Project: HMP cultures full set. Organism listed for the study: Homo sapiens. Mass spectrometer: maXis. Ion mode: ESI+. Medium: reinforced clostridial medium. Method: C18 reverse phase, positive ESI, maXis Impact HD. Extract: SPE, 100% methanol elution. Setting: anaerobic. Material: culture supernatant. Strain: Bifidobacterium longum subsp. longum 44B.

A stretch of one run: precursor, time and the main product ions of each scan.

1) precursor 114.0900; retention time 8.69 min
strong (>30%): 114.089
medium (5-30%): 79.051 99.990 100.006
weak (<5%): 92.947

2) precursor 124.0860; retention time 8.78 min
strong (>30%): 124.084
weak (<5%): 109.090

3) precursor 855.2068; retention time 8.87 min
strong (>30%): 855.204
medium (5-30%): 267.001 285.012 299.061 300.061 301.055 355.070 356.062 357.069 360.030 371.101 372.100 373.099 447.124

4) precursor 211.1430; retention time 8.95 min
strong (>30%): 86.095 211.140
medium (5-30%): 99.044 127.105 137.097 154.076 169.065 193.078

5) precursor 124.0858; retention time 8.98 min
strong (>30%): 124.084
medium (5-30%): 108.063

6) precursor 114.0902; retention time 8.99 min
strong (>30%): 114.091
medium (5-30%): 99.005 109.009
weak (<5%): 79.054 92.944 100.995 102.009

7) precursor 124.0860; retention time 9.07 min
strong (>30%): 124.085
weak (<5%): 96.081

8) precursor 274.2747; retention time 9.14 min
strong (>30%): 274.277
medium (5-30%): 88.075 256.259
weak (<5%): 233.134

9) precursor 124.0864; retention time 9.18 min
strong (>30%): 124.086
medium (5-30%): 123.093 123.963 124.036

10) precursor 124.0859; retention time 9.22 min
strong (>30%): 124.086
weak (<5%): 107.058

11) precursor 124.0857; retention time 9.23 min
strong (>30%): 124.087
medium (5-30%): 83.059

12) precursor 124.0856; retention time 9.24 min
strong (>30%): 124.085
medium (5-30%): 83.056 84.054
weak (<5%): 106.012

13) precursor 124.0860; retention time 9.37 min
strong (>30%): 124.084
weak (<5%): 83.059 105.954

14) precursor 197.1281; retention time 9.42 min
strong (>30%): 197.131
medium (5-30%): 84.045 121.103 123.081 154.062 169.133 180.105

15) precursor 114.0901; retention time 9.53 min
strong (>30%): 114.089
medium (5-30%): 92.949 96.078 97.068 99.005 100.006

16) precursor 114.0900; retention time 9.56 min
strong (>30%): 114.092
medium (5-30%): 98.510 110.510

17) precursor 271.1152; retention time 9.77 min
strong (>30%): 271.116
medium (5-30%): 88.072 142.157 193.096 224.095 225.147 245.977 254.246 269.266

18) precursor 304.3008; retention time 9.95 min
strong (>30%): 302.304 304.302
medium (5-30%): 91.037 91.053 102.088 177.048 212.236 213.241 237.138 276.948
weak (<5%): 234.102 246.104 265.197

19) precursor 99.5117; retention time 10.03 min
strong (>30%): 88.003 97.009
medium (5-30%): 78.997 87.004 89.001 98.007
weak (<5%): 74.937 75.943 88.082 92.943

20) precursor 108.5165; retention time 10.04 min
strong (>30%): 87.003 96.008 97.008 106.014
medium (5-30%): 77.999 88.004 89.001 93.952 98.012 99.012 105.014 107.008
weak (<5%): 95.009 98.939

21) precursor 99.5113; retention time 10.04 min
strong (>30%): 97.008
medium (5-30%): 78.998 87.003 88.005 89.001 96.008 98.006
weak (<5%): 74.934 79.995 88.025 90.947

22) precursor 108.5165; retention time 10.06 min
strong (>30%): 87.003 96.008
medium (5-30%): 77.998 86.005 95.012 97.009 98.009 105.014
weak (<5%): 85.006 88.002 106.014

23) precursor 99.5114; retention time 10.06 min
strong (>30%): 87.003 88.003 96.008 97.008
medium (5-30%): 78.000 88.021 89.000 90.945 97.027 98.006
weak (<5%): 82.060 87.053 92.948 97.078

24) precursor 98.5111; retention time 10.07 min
strong (>30%): 87.003 96.008
medium (5-30%): 86.004 88.003 95.010 97.010

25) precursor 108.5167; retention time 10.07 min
strong (>30%): 87.004 96.008
medium (5-30%): 77.997 86.005 95.011 105.013
weak (<5%): 97.010 98.013 99.013 99.947

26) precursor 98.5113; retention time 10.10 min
strong (>30%): 87.003 96.008
medium (5-30%): 77.997 86.006 97.008
weak (<5%): 88.007 90.947 95.010

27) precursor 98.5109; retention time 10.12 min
strong (>30%): 87.003 96.008
medium (5-30%): 77.997 90.946 95.009 97.008
weak (<5%): 86.006

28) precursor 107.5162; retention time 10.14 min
strong (>30%): 86.005 87.004 95.010
medium (5-30%): 84.014 88.928 93.020 94.873 96.009 99.014 105.013

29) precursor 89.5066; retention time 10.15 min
strong (>30%): 87.003
medium (5-30%): 77.998 86.005
weak (<5%): 87.033

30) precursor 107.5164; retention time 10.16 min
strong (>30%): 86.004 87.001 95.012 96.008
medium (5-30%): 84.016 90.946 97.952 105.014

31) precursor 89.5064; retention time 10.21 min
strong (>30%): 87.003
medium (5-30%): 77.998 86.004
weak (<5%): 74.994 79.014 87.072

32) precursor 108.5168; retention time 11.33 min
strong (>30%): 87.003 96.008
medium (5-30%): 77.996

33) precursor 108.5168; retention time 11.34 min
strong (>30%): 87.003 96.009
medium (5-30%): 98.871 99.013 99.983

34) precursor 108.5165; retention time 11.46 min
strong (>30%): 96.009
medium (5-30%): 77.998 87.006 95.011 105.014

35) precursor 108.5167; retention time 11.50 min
strong (>30%): 87.003 96.007
medium (5-30%): 76.996 77.998 87.095 105.011

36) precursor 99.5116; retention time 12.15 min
strong (>30%): 88.003 97.010
medium (5-30%): 90.950 94.943 96.007

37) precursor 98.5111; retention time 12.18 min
strong (>30%): 87.003 96.008 97.007
medium (5-30%): 88.021

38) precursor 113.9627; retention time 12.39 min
strong (>30%): 90.946 113.963
medium (5-30%): 91.947 99.005 100.008 100.937 108.950

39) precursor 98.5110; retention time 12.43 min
strong (>30%): 87.004 96.008
medium (5-30%): 90.941

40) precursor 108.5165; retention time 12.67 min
strong (>30%): 87.002 96.010
medium (5-30%): 77.997 87.027 97.951

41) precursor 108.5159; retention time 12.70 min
strong (>30%): 96.009 98.511
medium (5-30%): 80.049 87.003

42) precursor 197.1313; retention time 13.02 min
strong (>30%): 197.131
medium (5-30%): 98.062 124.116 154.072
weak (<5%): 99.061 110.013 123.094 141.135 152.113 154.972 158.006 164.037 169.136 170.140
